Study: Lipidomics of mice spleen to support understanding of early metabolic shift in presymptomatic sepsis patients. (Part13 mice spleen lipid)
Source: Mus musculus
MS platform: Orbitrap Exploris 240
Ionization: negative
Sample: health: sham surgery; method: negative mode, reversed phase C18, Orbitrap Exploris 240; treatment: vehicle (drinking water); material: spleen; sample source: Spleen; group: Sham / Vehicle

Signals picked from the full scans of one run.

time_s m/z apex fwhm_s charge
201 671.099 2.1e6 3 1
208 725.125 9.9e6 5 1
208 739.992 3.1e6 4 1
208 657.138 2.6e6 4 1
208 567.088 2.6e6 3 1
208 202.079 2.3e6 5 1
208 1276.184 2.1e6 3 1
208 521.083 4.0e7 3 1
208 727.098 1.2e7 4 1
208 611.133 1.2e7 3 1
208 746.025 9.3e6 5 1
208 735.997 7.0e6 4 1
208 647.109 4.8e6 4 1
208 756.054 4.1e6 4 1
208 674.128 3.2e6 4 1
208 671.098 2.0e6 3 1
223 821.064 2.2e6 10 -
224 799.141 1.4e7 8 1
225 203.087 1.9e6 5 -
225 729.177 1.2e8 4 1
225 313.078 6.3e7 4 1
225 239.060 4.4e7 4 -
225 387.097 2.9e7 4 1
225 223.028 1.7e7 4 -
225 719.149 9.1e6 5 1
225 202.079 6.3e6 5 1
225 240.058 6.2e6 4 1
225 297.047 6.0e6 4 -
225 241.056 4.1e6 4 -
225 1458.239 4.1e6 5 1
225 755.174 3.5e6 4 1
225 1438.317 2.9e6 4 1
225 1457.241 2.8e6 6 -
225 225.025 2.2e6 4 -
225 224.027 2.2e6 4 -
225 1437.316 2.0e6 4 -
226 1420.264 2.8e6 6 1
226 1456.239 1.8e6 6 -
227 519.103 1.1e7 5 1
227 447.064 1.9e6 5 1
227 803.139 1.6e6 8 -
227 828.095 2.4e6 8 1
228 818.065 4.7e6 10 1
228 669.120 1.8e6 3 1
229 810.034 5.8e6 10 1
229 808.037 5.3e6 11 1
229 725.121 1.6e6 4 1
233 774.039 1.6e6 3 1
235 595.101 5.0e6 5 1
236 206.973 2.5e6 35 1
237 715.125 2.8e6 5 1
243 595.101 2.6e7 4 1
243 803.104 1.9e6 4 1
243 444.106 1.9e6 5 1
243 731.066 1.8e6 4 1
243 641.107 1.7e6 5 1
244 817.502 2.1e6 5 1
246 655.159 2.0e6 5 1
248 818.065 2.3e6 5 1
248 223.028 1.5e6 5 -
250 739.156 4.5e6 5 1
250 748.052 2.7e6 4 1
250 758.080 2.2e6 5 1
258 793.502 2.6e6 5 1
264 916.007 2.8e6 7 1
264 914.009 2.5e6 7 1
264 905.113 2.4e6 7 1
265 831.113 1.8e6 9 1
265 803.105 1.5e6 6 1
265 743.139 2.1e7 5 1
265 202.079 1.5e6 10 1
266 671.099 7.3e6 8 1
266 769.502 3.8e6 5 1
266 850.037 2.0e6 9 1
267 755.096 8.8e6 5 1
267 727.101 1.6e6 5 1
268 763.992 5.4e6 6 1
268 774.021 4.0e6 6 1
268 767.988 2.4e6 6 1
268 755.961 1.5e6 6 1
271 564.344 1.5e6 5 1
285 873.159 1.1e7 11 1
285 821.186 1.7e6 7 -
286 223.028 4.6e7 5 -
286 793.168 1.0e7 6 1
286 202.079 7.3e6 5 1
286 225.025 5.1e6 5 -
286 829.193 3.4e6 5 1
286 297.047 2.1e6 5 1
286 203.087 1.9e6 6 -
287 803.196 1.5e8 5 1
287 239.060 1.2e8 5 -
287 313.078 2.2e7 5 1
287 240.058 1.6e7 5 1
287 387.097 1.4e7 5 1
287 241.056 1.2e7 5 -
287 224.027 5.7e6 5 1
288 820.186 2.1e6 7 -
288 876.158 3.7e6 10 1
291 892.084 6.8e6 11 1
291 884.053 6.4e6 12 1
291 882.055 5.1e6 13 1
291 902.114 4.0e6 10 1
292 819.517 1.7e6 6 1
296 789.144 2.3e7 5 1
296 671.099 1.6e7 5 1
296 743.139 1.4e7 5 1
296 905.113 4.6e6 5 1
297 916.006 4.4e6 5 1
297 914.009 3.9e6 5 1
297 924.037 2.5e6 5 1
308 821.533 1.7e6 6 1
310 695.130 5.9e6 7 1
310 714.054 5.1e6 7 1
310 704.026 3.0e6 7 1
310 724.083 2.5e6 5 1
310 795.517 2.3e6 6 1
311 789.144 2.4e6 5 1
311 409.311 5.4e6 5 1
318 857.131 8.3e6 7 1
318 870.001 6.8e6 5 1
318 868.003 6.0e6 5 1
318 789.144 2.3e6 6 1
319 743.139 8.9e7 5 1
319 878.032 9.6e6 7 1
319 779.115 9.2e6 6 1
319 806.134 7.6e6 6 1
319 859.111 7.1e6 6 1
319 202.079 3.9e6 5 1
319 888.061 2.9e6 6 1
321 771.517 5.3e6 6 1
326 813.174 5.2e6 6 1
326 893.155 4.1e6 5 1
327 822.070 3.8e6 6 1
327 832.099 2.4e6 7 1
327 814.039 1.6e6 6 1
332 857.518 3.2e6 6 1
334 743.139 1.3e7 5 1
334 878.032 5.8e6 6 1
334 859.105 5.5e6 5 1
334 868.003 3.2e6 5 1
334 857.132 2.6e6 5 1
334 888.061 2.1e6 6 1
334 779.115 1.9e6 5 1
341 893.155 2.8e6 7 1
343 883.533 2.2e6 7 1
351 893.155 5.7e6 7 1
351 1028.049 2.4e6 7 1
351 1009.126 2.3e6 6 1
351 803.105 2.0e6 7 1
351 1020.018 1.6e6 6 1
351 1007.148 1.5e6 7 1
353 778.044 1.6e6 6 1
353 769.148 2.1e6 5 1
353 780.042 1.8e6 5 1
359 789.144 1.1e7 6 1
359 743.139 1.1e7 6 1
359 870.001 5.9e6 6 1
359 859.104 5.5e6 6 1
359 868.003 5.0e6 6 1
359 779.115 4.0e6 6 1
359 806.135 2.0e6 7 1
360 857.131 5.9e6 7 1
360 878.032 5.2e6 7 1
364 206.973 2.7e6 48 1
365 845.146 2.9e6 4 1
365 856.040 1.9e6 4 1
365 864.070 1.8e6 4 1
365 854.042 1.6e6 4 1
365 797.165 4.6e6 5 1
365 746.169 1.7e6 5 1
366 719.149 1.7e6 5 1
367 850.559 5.4e6 7 1
367 966.103 4.5e6 12 -
367 968.101 4.2e6 14 1
367 729.177 6.4e7 5 1
367 521.082 9.6e6 5 1
367 611.132 6.7e6 5 1
367 593.122 2.2e6 5 1
367 976.133 2.0e6 12 -
368 947.178 1.1e7 12 1
369 869.185 8.7e6 8 -
370 223.028 3.5e7 6 -
370 241.056 8.7e6 6 -
370 903.211 2.6e6 6 1
370 951.176 2.4e6 11 -
370 877.215 1.4e8 6 1
370 239.060 8.3e7 6 -
370 313.078 3.6e7 6 1
370 240.059 1.1e7 6 1
370 224.027 4.4e6 6 1
370 225.025 4.0e6 6 -
370 387.097 3.6e6 6 1
370 297.047 3.4e6 6 1
370 939.161 1.8e6 6 1
371 867.186 8.9e6 8 1
371 870.184 5.2e6 8 1
371 202.079 5.0e6 8 1
371 893.155 3.2e6 6 1
371 894.205 2.7e6 8 1
